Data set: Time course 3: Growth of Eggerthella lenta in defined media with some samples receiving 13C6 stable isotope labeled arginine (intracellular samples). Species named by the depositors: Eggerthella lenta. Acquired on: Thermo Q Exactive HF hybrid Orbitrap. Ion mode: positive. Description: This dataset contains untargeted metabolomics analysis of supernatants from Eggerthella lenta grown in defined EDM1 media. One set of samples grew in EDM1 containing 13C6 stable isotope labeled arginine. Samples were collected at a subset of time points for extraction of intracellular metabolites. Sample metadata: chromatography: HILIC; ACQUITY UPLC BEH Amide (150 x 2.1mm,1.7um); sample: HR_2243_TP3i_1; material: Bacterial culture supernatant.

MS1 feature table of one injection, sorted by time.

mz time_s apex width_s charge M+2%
195.1228 612 4.6e4 8 - -
87.0918 613 2.4e5 13 - -
70.0653 613 2.4e5 4 - -
118.0690 613 5.4e4 13 - -
90.0551 614 5.6e5 7 1 -
198.1770 614 2.8e5 17 - -
61.0399 614 2.4e5 4 - -
142.9482 614 1.3e5 26 - -
196.1206 614 6.8e4 9 - -
228.2325 614 5.1e4 13 - -
151.0355 615 1.7e5 19 - -
119.0856 615 7.0e4 4 - -
200.0743 615 5.5e4 19 - -
214.3119 615 4.5e4 6 - -
233.1220 615 7.7e4 63 - -
106.0500 615 6.6e4 11 - -
215.0774 616 5.0e4 11 - -
370.8404 616 4.8e4 21 - -
214.0498 618 7.4e4 4 - -
216.0810 618 1.3e5 16 - -
119.0855 618 6.7e4 4 - -
132.1078 618 4.7e4 7 - -
214.1055 619 4.1e5 6 - -
214.1473 620 4.0e5 45 - -
61.0399 620 2.6e5 5 - -
90.0551 620 5.5e5 5 - -
196.2203 620 7.0e4 19 - -
88.0758 621 2.3e5 18 - -
105.0449 621 2.3e5 22 - -
113.9639 621 1.6e5 29 - -
110.0088 621 1.4e5 27 - -
196.1558 621 9.8e4 18 - -
494.8131 621 8.6e4 31 - -
195.1231 621 5.5e4 11 - -
74.0602 622 2.3e5 10 - -
119.0856 622 7.5e4 7 - -
200.0749 622 5.0e4 5 - -
196.1802 622 1.6e5 16 - -
215.1053 622 1.2e5 7 - -
214.1295 622 1.1e5 9 - -
214.0496 623 7.3e4 8 - -
214.0603 624 1.2e5 21 - -
214.1320 624 8.0e4 21 - -
303.8844 624 4.6e4 12 - -
125.9864 625 6.8e5 6 - -
84.9598 625 5.8e5 5 - -
192.1017 625 5.4e4 3 - -
261.9178 625 4.2e4 9 - -
158.0242 625 1.7e5 14 - -
110.0088 627 9.4e4 13 - -
606.3705 627 4.8e4 6 - -
518.3183 627 4.7e4 9 - -
132.1045 628 5.8e4 5 - -
214.0298 629 3.0e5 6 - -
218.1534 629 4.6e4 19 - -
86.0602 629 2.4e5 24 - -
87.0918 629 2.0e5 10 - -
215.0807 629 1.0e5 4 - -
213.9745 629 6.3e4 23 - -
214.1694 629 4.4e4 6 - -
74.0601 630 2.2e5 5 - -
196.1593 630 2.0e5 131 - -
106.0499 630 6.1e4 3 - -
213.9678 630 4.5e4 16 - -
215.0340 631 4.2e4 12 - -
95.0493 632 5.2e5 35 - -
61.0399 632 2.6e5 12 - -
169.0972 632 4.6e4 18 - -
218.9836 632 4.4e4 16 - -
90.0551 633 5.5e5 6 1 -
214.1123 633 2.7e5 16 - -
196.1798 633 1.6e5 10 - -
78.0422 633 6.6e4 5 - -
198.1956 633 6.5e4 7 - -
198.1770 633 2.7e5 10 - -
230.8902 633 5.2e4 42 - -
97.9689 634 2.4e5 33 - -
195.1230 634 4.9e4 15 - -
172.1336 634 4.9e4 34 - -
74.0602 635 2.2e5 5 - -
271.9171 635 6.8e4 40 - -
204.9186 635 6.2e4 44 - -
218.1531 635 4.2e4 16 - -
167.0130 635 4.7e5 31 - -
214.1089 635 4.3e5 6 - -
143.9970 635 2.6e5 15 - -
70.0652 635 2.5e5 5 - -
214.9774 635 1.2e5 12 - -
177.9580 635 1.0e5 21 - -
298.8780 635 5.4e4 46 - -
132.1076 635 5.4e4 22 - -
196.2220 635 5.2e4 7 - -
195.1233 635 4.2e4 16 - -
118.0689 635 4.1e4 10 - -
95.0492 636 5.7e5 9 - -
196.1657 636 3.9e5 5 1 -
198.1769 636 2.3e5 4 - -
198.1815 636 2.1e5 5 - -
216.0808 636 1.4e5 5 1 27
119.0856 636 7.6e4 13 - -
152.9473 636 5.2e4 13 - -
214.3118 637 4.2e4 10 - -
86.0601 637 2.4e5 3 - -
64.0159 638 7.5e4 20 - -
200.0742 638 6.0e4 15 - -
214.2043 640 6.9e4 41 - -
220.1706 640 4.3e4 8 - -
90.0551 641 5.8e5 10 - -
60.0446 641 5.3e5 39 - -
86.0601 641 3.3e5 6 - -
70.0653 641 2.6e5 8 - -
74.0601 641 2.4e5 7 - -
88.0758 641 2.4e5 16 - -
214.1156 642 1.8e5 25 - -
106.0500 642 5.6e4 7 - -
78.0422 642 5.1e4 3 - -
214.1482 642 3.5e5 6 - -
119.0696 642 2.0e5 3 - -
323.8886 642 5.6e4 42 - -
118.0688 642 4.4e4 28 - -
197.1677 643 7.9e4 18 - -
196.2197 643 6.2e4 8 - -
148.1123 643 4.5e4 5 - -
150.0585 644 2.8e5 21 - -
198.1770 644 2.5e5 11 - -
196.1802 644 1.7e5 30 - -
196.1561 644 8.4e4 12 - -
132.1045 644 8.2e4 8 - -
231.1304 644 8.0e4 9 - -
198.1960 644 8.0e4 7 - -
214.0500 644 7.0e4 5 - -
159.0267 644 6.3e4 16 - -
215.0353 644 5.1e4 31 - -
584.8599 644 4.3e4 16 - -
219.0481 644 5.1e4 15 - -
214.0450 645 4.3e4 8 - -
90.0551 646 5.4e5 3 - -
86.0602 646 2.6e5 3 - -
74.0602 646 2.1e5 4 - -
196.1835 646 6.7e4 13 - -
95.0493 647 6.1e5 16 - -
214.0706 647 4.7e5 5 - -
214.0569 647 1.2e5 16 - -
78.0422 647 5.7e4 4 - -
200.1642 647 4.4e4 12 - -
73.0890 647 4.2e4 11 - -
214.9716 648 1.8e5 11 - -
213.2134 648 1.7e5 18 - -
214.1258 648 8.5e4 7 - -
232.1146 648 6.1e4 5 - -
233.1220 649 6.4e4 24 - -
214.1088 650 3.8e5 15 - -
74.0601 650 2.6e5 3 - -
90.0551 651 6.3e5 8 - -
214.1463 651 4.3e5 12 1 -
60.0446 651 4.0e5 5 - -
86.0602 651 2.8e5 5 - -
70.0653 651 2.6e5 11 - -
88.0758 651 2.4e5 12 - -
119.0856 651 8.4e4 15 - -
209.0923 651 7.1e4 39 - -
196.2197 651 6.5e4 12 - -
182.1905 651 4.7e4 52 - -
106.0498 651 4.6e4 7 - -
195.1231 651 4.6e4 16 - -
196.1178 652 5.7e4 16 - -
214.1220 652 9.2e4 4 - -
214.1271 652 8.4e4 26 - -
214.2040 652 5.6e4 9 - -
215.0807 653 1.0e5 7 - -
196.1837 653 7.7e4 22 - -
74.0601 654 2.4e5 7 - -
291.9071 654 5.6e4 20 - -
213.9723 654 4.1e4 4 - -
86.0601 654 3.4e5 4 - -
214.1191 655 1.2e5 43 - -
214.0403 655 5.6e4 9 - -
214.3100 655 4.4e4 8 - -
87.0918 657 1.5e5 30 - -
119.0856 657 7.5e4 5 - -
198.1953 657 6.8e4 12 - -
215.0773 657 4.7e4 22 - -
143.1181 657 4.2e4 42 - -
196.1561 658 8.7e4 9 - -
214.1320 658 8.3e4 8 - -
159.0265 658 5.1e4 7 - -
160.0311 658 4.7e4 25 - -
158.0355 659 6.9e4 5 - -
231.1303 660 7.7e4 9 - -
196.1209 660 6.0e4 8 - -
214.0348 661 3.1e5 14 - -
61.0399 661 2.9e5 18 - -
74.0601 661 2.3e5 3 - -
60.0446 661 4.7e5 14 - -
214.1396 661 6.8e4 5 - -
78.0422 661 6.6e4 5 - -
119.0855 661 5.7e4 3 - -
106.0499 661 5.2e4 8 - -
606.3706 661 5.0e4 10 - -
95.0493 662 6.2e5 6 - -
84.9598 662 5.8e5 12 - -
70.0653 662 2.7e5 14 - -
88.0758 662 2.4e5 9 - -
219.0481 662 6.1e4 36 - -
73.0890 662 4.3e4 8 - -
132.1079 662 4.2e4 13 - -
227.2197 662 4.1e4 12 - -
230.0857 663 4.6e4 11 - -
74.0601 663 2.8e5 8 - -
84.0809 664 1.9e5 39 - -
132.1045 664 8.8e4 18 - -
195.1228 664 5.0e4 12 - -
228.2320 664 4.1e4 10 - -
158.0347 665 6.6e4 48 - -
159.0267 665 4.8e4 9 - -
170.1175 665 4.3e4 33 - -
540.8331 665 4.2e4 5 - -
196.1522 665 6.3e4 7 - -
231.1108 666 1.6e5 5 - -
198.1814 666 1.5e5 6 - -
84.0445 666 1.2e5 44 - -
119.0857 666 9.3e4 7 - -
214.1474 667 4.1e5 14 1 -
78.0423 667 6.3e4 7 - -
214.3129 667 6.0e4 7 - -
200.1641 667 4.8e4 16 - -
86.0601 668 3.7e5 12 - -
97.9689 668 3.5e5 56 - -
101.0792 668 1.5e5 105 - -
214.1226 668 1.1e5 5 - -
214.0603 668 1.0e5 6 - -
214.0705 669 4.7e5 5 - -
215.0807 669 1.0e5 5 - -
196.1521 669 7.2e4 7 - -
196.1656 669 3.1e5 5 - -
216.0741 670 8.1e4 11 - -
158.0213 671 6.9e4 13 - -
218.1531 671 4.9e4 12 - -
61.0399 671 3.0e5 5 - -
195.1231 671 4.7e4 7 - -
214.0327 672 4.0e5 18 - -
214.0672 672 3.0e5 5 - -
214.9773 672 1.1e5 13 - -
287.8890 672 4.9e4 52 - -
131.9620 672 4.7e4 39 - -
88.0758 673 2.9e5 15 - -
158.0194 673 6.7e4 15 - -
90.0551 673 6.4e5 5 1 -
125.9864 673 6.1e5 32 - -
84.9598 673 5.3e5 7 - -
60.0446 673 4.9e5 9 1 -
86.0601 673 4.0e5 5 - -
74.0601 673 3.3e5 5 - -
196.1796 673 1.5e5 9 - -
197.1681 673 9.7e4 22 - -
140.9964 673 7.9e4 6 - -
196.2227 673 5.7e4 11 - -
70.0653 674 2.9e5 5 - -
216.0809 674 1.5e5 11 - -
98.9614 674 4.3e4 4 - -
105.9539 675 1.0e5 44 - -
196.1525 675 7.0e4 5 - -
214.1489 675 3.7e5 7 - -
106.0498 675 5.3e4 3 - -
218.1533 675 5.3e4 11 - -
214.1121 676 2.7e5 7 - -
113.9638 677 2.7e5 41 - -
84.0809 677 1.9e5 16 - -
196.1804 677 1.5e5 9 - -
119.0856 677 8.7e4 17 - -
195.1230 677 5.2e4 9 - -
95.0492 678 6.5e5 15 - -
90.0551 678 6.0e5 6 - -
60.0446 678 5.2e5 3 - -
86.0601 678 4.1e5 5 1 -
74.0602 678 3.3e5 8 - -
70.0653 678 2.6e5 11 - -
214.0570 678 1.0e5 23 - -
214.1398 678 6.7e4 7 - -
132.1076 678 5.9e4 12 - -
198.1959 678 5.7e4 3 - -
147.9838 678 4.2e4 25 - -
106.0499 678 4.2e4 7 - -
75.0553 679 4.1e4 5 - -
214.0294 681 2.9e5 5 - -
215.1050 681 1.2e5 13 - -
218.0844 681 4.3e4 20 - -
61.0399 681 3.5e5 14 - -
214.1513 681 1.8e5 3 - -
95.0493 682 6.9e5 6 - -
214.1445 682 3.7e5 12 - -
198.1770 682 2.7e5 53 - -
105.0449 682 2.4e5 72 - -
214.1294 682 7.3e4 7 - -
220.1706 682 4.6e4 33 - -
150.0585 683 1.6e5 5 - -
159.0267 683 6.0e4 18 - -
90.0551 683 5.7e5 3 - -
216.0810 683 1.2e5 5 - -
60.0446 684 4.7e5 6 - -
213.2083 684 1.3e5 21 - -
196.1658 685 3.1e5 5 1 -
78.0422 685 5.7e4 5 - -
540.8333 685 4.5e4 14 - -
198.1815 685 1.4e5 5 - -
494.8126 685 1.0e5 5 - -
60.0446 687 3.5e5 3 - -
196.1518 687 6.3e4 13 - -
61.0399 688 3.5e5 10 - -
113.9638 688 2.8e5 19 - -
196.1799 688 1.4e5 10 - -
215.1042 688 1.3e5 10 - -
132.1046 688 7.5e4 8 - -
200.0743 688 6.7e4 38 - -
198.1952 688 6.0e4 10 - -
132.1076 688 4.4e4 20 - -
74.0601 689 3.7e5 8 - -
158.0241 689 1.9e5 10 - -
106.0499 689 4.1e4 5 - -
95.0492 690 7.3e5 4 - -
86.0601 690 4.7e5 12 - -
84.9598 690 3.6e5 16 - -
84.0809 690 2.1e5 9 - -
218.1532 690 5.7e4 17 - -
214.1260 691 1.5e5 3 - -
214.0494 691 1.2e5 14 - -
195.1233 691 4.9e4 21 - -
371.3163 691 4.5e4 43 - -
84.0809 692 2.0e5 3 - -
214.1377 693 6.3e4 8 - -
303.8842 693 1.4e5 6 - -
60.0446 694 4.5e5 4 1 -
215.1519 694 4.2e4 7 - -
95.0492 695 7.1e5 5 - -
90.0551 695 6.2e5 11 - -
70.0653 695 2.6e5 10 - -
215.0807 696 1.0e5 6 - -
159.0266 696 6.4e4 11 - -
197.1677 697 1.0e5 16 - -
196.1538 697 8.6e4 11 - -
158.0349 697 7.4e4 8 - -
198.1960 697 7.4e4 12 - -
196.1803 698 1.7e5 13 - -
90.0551 698 6.1e5 3 - -
86.0601 698 4.9e5 9 - -
74.0601 698 3.9e5 8 - -
70.0653 698 2.7e5 3 - -
84.0809 698 1.8e5 5 - -
230.0856 699 4.2e4 3 - -
105.0449 700 2.5e5 15 - -
214.0285 700 2.0e5 5 - -
215.1054 700 1.4e5 3 - -
119.0856 700 8.6e4 15 - -
198.1960 700 7.4e4 10 - -
132.0657 700 6.6e4 26 - -
213.9675 700 5.2e4 12 - -
206.0669 700 5.0e4 5 - -
228.2326 700 4.5e4 8 - -
90.0551 701 5.9e5 12 - -
86.0601 701 4.8e5 4 - -
60.0446 701 4.4e5 6 - -
61.0399 701 3.2e5 6 - -
84.0809 701 2.0e5 8 - -
196.1800 701 1.6e5 18 - -
214.1089 702 4.0e5 12 - -
158.0193 702 7.3e4 19 - -
158.0209 702 7.2e4 18 - -
196.1835 702 5.0e4 5 - -
606.3707 702 4.4e4 10 - -
213.2073 702 1.0e5 7 - -
214.9776 702 8.6e4 7 - -
105.0700 703 2.2e5 65 - -
214.1188 703 8.0e4 5 - -
213.9749 703 6.5e4 32 - -
159.0266 703 5.1e4 9 - -
88.0758 704 2.8e5 15 - -
196.1548 704 9.3e4 16 - -
562.8450 704 4.2e4 5 - -
214.0671 704 2.9e5 8 - -
214.1435 704 1.7e5 4 - -
214.0557 704 8.5e4 8 - -
195.1234 704 4.3e4 8 - -
74.0601 705 3.7e5 3 - -
214.1295 706 8.2e4 3 - -
215.0775 706 5.7e4 7 - -
137.0712 706 4.1e4 57 - -
74.0601 707 3.8e5 8 - -
198.1770 707 2.6e5 13 - -
231.1110 707 1.8e5 6 - -
198.1815 707 1.5e5 5 - -
584.3580 707 5.6e4 16 - -
215.1512 708 5.0e4 20 - -
61.0399 708 4.0e5 13 - -
158.0241 708 1.9e5 7 - -
159.0265 708 5.0e4 4 - -
95.0493 709 6.6e5 4 - -
216.0809 709 1.5e5 8 - -
215.1039 709 1.2e5 12 - -
213.1241 709 4.1e4 5 - -
84.0809 710 1.8e5 8 - -
